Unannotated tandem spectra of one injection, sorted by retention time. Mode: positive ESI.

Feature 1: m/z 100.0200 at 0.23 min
56.965(0.078)
58.954(0.063)
58.998(0.706)
59.999(0.048)
77.009(0.521)
78.009(0.041)
82.014(1.000)
83.014(0.060)
84.081(0.028)
95.019(0.091)

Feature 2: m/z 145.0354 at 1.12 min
56.965(0.024)
72.081(0.146)
84.960(0.790)
85.963(0.032)
97.008(0.093)
102.971(0.151)
112.112(0.022)
121.966(0.231)
122.019(1.000)
126.956(0.021)

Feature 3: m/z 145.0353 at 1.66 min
62.930(0.026)
72.081(0.089)
84.960(0.720)
85.963(0.021)
97.008(0.088)
102.970(0.108)
112.112(0.024)
120.981(0.024)
121.966(0.190)
122.019(1.000)

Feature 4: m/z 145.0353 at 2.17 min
62.930(0.023)
72.081(0.058)
84.960(0.620)
85.963(0.023)
86.097(0.021)
97.008(0.075)
102.970(0.096)
103.956(0.020)
120.981(0.022)
121.966(0.228)
122.019(1.000)

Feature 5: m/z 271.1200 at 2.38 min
56.033(0.053)
70.029(0.056)
80.948(0.064)
84.960(0.326)
123.943(0.070)
126.086(0.073)
174.900(0.106)
192.911(0.275)
210.922(0.142)
248.901(0.144)
271.116(1.000)

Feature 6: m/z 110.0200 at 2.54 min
67.055(0.082)
72.938(0.047)
77.999(0.134)
81.070(0.037)
82.065(0.038)
87.004(1.000)
96.009(0.098)
97.010(0.021)

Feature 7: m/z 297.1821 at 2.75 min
71.050(0.032)
81.070(0.034)
84.960(0.032)
99.080(0.022)
121.040(0.069)
139.050(1.000)
141.127(0.022)
204.933(0.040)
222.945(0.024)
232.928(0.234)
250.940(0.149)
297.182(0.594)

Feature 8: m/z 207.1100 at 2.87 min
84.960(1.000)
102.970(0.112)
105.070(0.022)
125.986(0.168)
143.001(0.020)
143.997(0.312)
147.080(0.030)
147.117(0.032)
149.060(0.031)
161.097(0.037)
162.008(0.031)
165.103(0.142)
189.091(0.032)

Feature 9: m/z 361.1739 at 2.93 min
50.900(0.113)
64.985(0.122)
79.986(0.125)
97.102(0.141)
132.068(0.136)
148.074(1.000)
191.116(0.176)
218.078(0.164)
233.127(0.284)
234.112(0.188)
236.088(0.169)
337.150(0.144)

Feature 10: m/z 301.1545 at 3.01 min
69.070(0.138)
81.070(0.203)
86.097(0.185)
90.975(0.119)
121.065(0.257)
121.101(0.172)
135.081(0.680)
144.081(1.000)
161.033(0.166)
170.060(0.226)
183.144(0.154)
219.175(0.250)
273.159(0.260)
274.209(0.144)

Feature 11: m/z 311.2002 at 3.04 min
145.101(0.084)
157.101(0.069)
159.118(0.060)
165.145(0.054)
169.101(0.064)
183.117(0.090)
209.133(0.093)
237.165(0.072)
251.180(0.090)
293.189(0.099)
311.203(1.000)

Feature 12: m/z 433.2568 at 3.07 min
52.882(0.050)
70.066(0.090)
71.374(0.056)
88.040(0.332)
130.750(0.068)
140.536(0.069)
433.260(1.000)

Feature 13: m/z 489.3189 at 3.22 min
70.065(0.318)
169.866(0.071)
263.140(0.120)
333.067(0.083)
489.317(1.000)

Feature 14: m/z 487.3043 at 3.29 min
63.041(0.065)
86.097(0.263)
91.913(0.101)
180.102(0.074)
271.195(0.072)
347.275(0.087)
487.307(1.000)

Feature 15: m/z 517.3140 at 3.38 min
70.036(0.020)
75.892(0.019)
84.041(0.023)
153.032(0.022)
234.223(0.022)
339.268(0.023)
409.272(0.046)
427.284(0.117)
476.335(0.023)
499.306(0.036)
517.320(1.000)

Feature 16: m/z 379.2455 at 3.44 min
135.081(0.048)
173.097(0.052)
224.851(0.054)
247.271(0.050)
259.132(0.066)
299.124(0.082)
336.686(0.051)
379.248(1.000)

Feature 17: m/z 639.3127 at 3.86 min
91.914(0.028)
212.066(0.613)
224.066(0.871)
225.072(0.023)
337.152(0.069)
345.156(1.000)
346.160(0.108)
389.145(0.496)
390.149(0.052)
470.240(0.193)
514.229(0.408)
515.233(0.070)
639.311(0.109)

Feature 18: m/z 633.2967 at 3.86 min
64.042(0.030)
81.039(0.036)
134.055(0.035)
140.068(0.066)
217.999(0.038)
224.060(0.089)
254.071(0.054)
256.027(0.038)
361.145(0.050)
383.129(1.000)
384.132(0.083)
401.140(0.551)
402.145(0.071)
508.212(0.330)
633.299(0.226)

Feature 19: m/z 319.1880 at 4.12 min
70.017(0.039)
76.033(0.039)
81.070(0.071)
91.912(0.046)
95.086(0.056)
109.101(0.075)
121.101(0.059)
135.117(0.041)
159.118(0.063)
173.131(0.047)
201.239(0.048)
255.174(0.057)
281.287(0.043)
319.189(1.000)

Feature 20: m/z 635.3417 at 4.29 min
69.991(0.021)
140.069(0.028)
148.073(0.192)
202.084(0.450)
202.819(0.022)
204.065(0.130)
206.079(0.109)
214.011(0.027)
327.169(0.131)
331.163(1.000)
332.166(0.030)
413.435(0.029)

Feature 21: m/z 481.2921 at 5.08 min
69.079(0.024)
75.027(0.126)
164.909(0.026)
297.146(0.043)
428.302(0.032)
481.292(1.000)

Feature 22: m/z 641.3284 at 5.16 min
202.084(0.024)
212.066(0.363)
213.070(0.021)
224.066(1.000)
225.070(0.048)
315.168(0.196)
337.150(0.661)
338.153(0.055)
349.151(0.104)
641.330(0.021)

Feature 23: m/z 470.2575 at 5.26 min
109.101(0.032)
122.107(0.021)
149.096(0.022)
154.111(0.022)
221.099(0.027)
428.313(0.028)
429.230(0.229)
447.242(1.000)
448.246(0.134)

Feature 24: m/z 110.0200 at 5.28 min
67.055(0.102)
77.999(0.100)
81.070(0.033)
87.004(1.000)
88.004(0.070)
96.009(0.084)

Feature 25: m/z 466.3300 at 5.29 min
73.893(0.045)
75.027(1.000)
92.053(0.264)
130.946(0.056)
135.117(0.093)
187.146(0.061)
430.315(0.096)
438.065(0.062)

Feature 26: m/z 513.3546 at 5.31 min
71.096(0.052)
226.825(0.062)
413.238(0.412)
417.841(0.066)
431.247(0.407)
432.253(0.086)
449.256(0.189)
467.268(0.096)
513.360(1.000)

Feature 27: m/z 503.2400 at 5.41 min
69.070(0.032)
76.030(0.031)
78.052(0.039)
279.189(0.043)
435.249(1.000)
436.252(0.148)

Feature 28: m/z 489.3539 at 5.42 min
97.872(0.079)
121.130(0.095)
166.849(0.072)
489.357(1.000)

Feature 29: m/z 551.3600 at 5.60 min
75.066(0.028)
78.870(0.027)
81.048(0.028)
136.112(0.440)
158.952(0.031)
180.102(1.000)
259.180(0.117)
339.128(0.032)
379.846(0.032)
406.005(0.034)

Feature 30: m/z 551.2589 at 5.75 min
64.978(0.312)
78.088(0.030)
134.097(0.061)
153.948(0.036)
158.964(1.000)
180.102(0.164)
244.789(0.033)
259.181(0.036)
415.283(0.890)
416.283(0.140)
437.265(0.610)
438.269(0.058)
439.167(0.035)

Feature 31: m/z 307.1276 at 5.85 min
83.005(0.021)
90.977(0.027)
159.040(0.648)
303.981(0.024)
307.128(1.000)

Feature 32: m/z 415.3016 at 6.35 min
51.064(0.008)
64.978(0.018)
69.071(0.011)
80.948(0.012)
81.070(0.013)
90.866(0.009)
90.977(0.016)
95.086(0.010)
109.101(0.013)
115.037(0.349)
133.101(0.012)
145.101(0.011)
203.141(0.011)
218.106(0.010)
323.255(0.011)
379.306(0.010)
397.308(0.041)
415.304(1.000)

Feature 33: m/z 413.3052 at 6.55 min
55.055(0.140)
57.070(0.300)
69.070(0.238)
81.070(0.205)
83.086(0.273)
91.910(0.163)
93.070(0.186)
95.085(0.292)
107.086(0.262)
109.101(0.154)
148.982(0.136)
161.097(0.152)
175.112(0.145)
199.148(0.156)
201.127(0.262)
244.901(0.135)
259.170(1.000)
301.179(0.265)
326.898(0.137)
336.161(0.161)
345.346(0.154)
395.295(0.165)

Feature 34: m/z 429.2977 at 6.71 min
70.021(0.031)
122.115(0.036)
126.841(0.035)
149.096(0.414)
222.778(0.038)
411.323(0.057)
429.296(1.000)

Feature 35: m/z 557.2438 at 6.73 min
53.041(0.035)
57.070(0.043)
72.937(0.042)
89.060(0.157)
90.977(0.513)
133.087(0.048)
134.938(0.047)
147.934(0.047)
421.270(1.000)
422.275(0.108)
442.408(0.049)
489.256(0.222)
552.348(0.056)
557.242(0.065)

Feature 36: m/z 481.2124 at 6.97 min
84.955(0.025)
90.977(0.121)
142.129(0.020)
345.180(0.052)
345.238(1.000)
346.242(0.118)

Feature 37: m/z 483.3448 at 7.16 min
70.066(0.158)
72.102(0.019)
310.110(0.027)
441.335(0.056)
483.343(1.000)

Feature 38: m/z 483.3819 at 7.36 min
64.978(0.096)
102.132(0.057)
124.972(0.066)
229.794(0.072)
243.838(0.062)
441.027(0.071)
441.334(0.147)
442.338(0.125)
470.045(0.067)
483.385(1.000)

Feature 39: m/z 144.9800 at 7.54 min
62.930(0.185)
103.956(0.119)
121.966(1.000)
144.982(0.056)

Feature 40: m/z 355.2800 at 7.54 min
73.047(0.065)
82.945(0.074)
90.977(0.105)
91.058(0.285)
158.964(0.047)
253.027(0.050)
285.011(0.087)
312.936(0.052)
355.284(1.000)

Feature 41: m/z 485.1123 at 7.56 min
56.039(0.017)
187.036(0.033)
206.765(0.021)
267.772(0.024)
321.278(0.031)
469.744(0.025)
485.113(1.000)

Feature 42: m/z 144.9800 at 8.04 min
62.930(0.202)
103.956(0.122)
121.966(1.000)
144.982(0.052)

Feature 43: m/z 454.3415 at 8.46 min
172.050(0.131)
190.061(0.018)
305.280(0.101)
454.342(1.000)

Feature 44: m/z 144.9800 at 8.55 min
62.930(0.191)
103.956(0.120)
121.966(1.000)
144.982(0.057)

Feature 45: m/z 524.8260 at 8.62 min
62.066(0.056)
184.889(1.000)
252.876(0.728)
320.864(0.236)

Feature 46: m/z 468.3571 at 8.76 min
130.983(0.011)
184.889(0.014)
186.065(0.103)
204.956(0.011)
305.281(0.076)
371.102(0.013)
422.661(0.014)
468.358(1.000)

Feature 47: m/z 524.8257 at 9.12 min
54.936(0.058)
69.031(0.053)
184.889(1.000)
219.256(0.065)
252.876(0.676)
257.719(0.066)
289.361(0.072)
320.864(0.336)
333.869(0.066)

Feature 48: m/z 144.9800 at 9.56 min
62.930(0.184)
103.956(0.110)
121.966(1.000)
144.982(0.056)

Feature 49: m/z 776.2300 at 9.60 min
73.047(0.428)
91.058(1.000)
149.045(0.156)
167.056(0.267)
223.065(0.263)
225.043(0.264)
239.095(0.044)
268.979(0.058)
281.051(0.109)
283.029(0.032)
285.009(0.507)
286.009(0.032)
299.061(0.838)
300.061(0.049)
341.020(0.044)
355.071(0.801)
356.072(0.107)
359.029(0.385)
371.102(0.213)
372.100(0.034)
373.082(0.120)
429.089(0.123)

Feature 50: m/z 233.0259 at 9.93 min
63.883(0.051)
65.014(0.053)
70.938(0.051)
87.977(0.560)
100.930(0.048)
104.008(1.000)
105.004(0.065)
147.015(0.118)
195.980(0.058)

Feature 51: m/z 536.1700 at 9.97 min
73.047(0.116)
91.058(0.177)
149.045(0.195)
167.056(0.400)
195.971(0.090)
223.064(0.049)
225.043(0.066)
239.095(0.107)
263.957(0.091)
281.051(0.120)
283.030(0.057)
299.062(1.000)
300.061(0.119)
331.945(0.049)
344.978(0.096)
359.029(0.061)
415.036(0.070)

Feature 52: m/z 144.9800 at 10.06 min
62.930(0.197)
103.956(0.121)
121.966(1.000)
144.982(0.057)

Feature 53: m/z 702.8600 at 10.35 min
68.092(0.036)
90.977(0.542)
109.036(0.041)
114.023(0.038)
158.964(0.501)
226.952(1.000)
362.928(0.145)
464.491(0.044)

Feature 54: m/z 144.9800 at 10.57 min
62.930(0.169)
103.956(0.115)
121.966(1.000)
144.982(0.060)

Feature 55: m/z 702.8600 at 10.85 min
89.020(0.054)
90.977(0.586)
158.964(0.543)
226.952(1.000)
294.943(0.047)
302.116(0.055)
444.855(0.051)

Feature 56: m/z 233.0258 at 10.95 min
67.000(0.045)
87.977(0.335)
104.008(1.000)
105.004(0.071)
129.145(0.055)
147.015(0.204)

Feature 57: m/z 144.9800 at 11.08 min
62.930(0.189)
103.956(0.120)
121.966(1.000)
144.982(0.058)

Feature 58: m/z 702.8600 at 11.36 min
59.013(0.042)
90.977(0.523)
158.964(0.634)
226.952(1.000)
362.929(0.095)
409.321(0.043)

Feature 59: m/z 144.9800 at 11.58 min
62.930(0.190)
103.956(0.122)
121.966(1.000)
144.982(0.058)

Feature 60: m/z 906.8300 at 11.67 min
50.998(0.051)
90.977(0.363)
111.990(0.094)
121.843(0.075)
158.964(0.359)
190.922(0.077)
215.989(0.085)
226.952(1.000)
243.235(0.079)
269.316(0.083)
360.175(0.093)
362.929(0.100)
523.862(0.081)
744.885(0.089)

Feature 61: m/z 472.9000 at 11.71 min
54.969(0.020)
63.913(0.024)
64.978(1.000)
90.977(0.108)
158.964(0.047)
164.841(0.032)
189.898(0.031)
200.952(0.705)
226.953(0.028)
267.128(0.027)
436.447(0.035)

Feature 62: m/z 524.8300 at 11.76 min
63.940(0.040)
64.978(0.070)
78.941(0.038)
90.976(0.053)
91.914(0.046)
184.889(1.000)
185.890(0.060)
193.903(0.042)
239.805(0.041)
252.877(0.582)
267.013(0.044)
320.864(0.449)
328.185(0.042)
378.206(0.045)
431.213(0.055)
516.603(0.046)

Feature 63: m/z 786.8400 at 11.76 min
51.976(0.028)
64.978(0.468)
74.943(0.027)
90.977(0.181)
158.965(0.065)
174.953(1.000)
200.952(0.593)
226.952(0.103)
242.941(0.157)
310.928(0.333)
378.914(0.272)
396.757(0.032)
446.903(0.061)
509.309(0.041)

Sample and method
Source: Rattus norvegicus
Instrument: Q Exactive
Preparation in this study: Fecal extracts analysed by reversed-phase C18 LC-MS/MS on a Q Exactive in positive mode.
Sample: treatment: prebiotic diet; setting: chronic disruption of rhythms; material: feces
Project: ONR Primary - Rat - fecal
MassIVE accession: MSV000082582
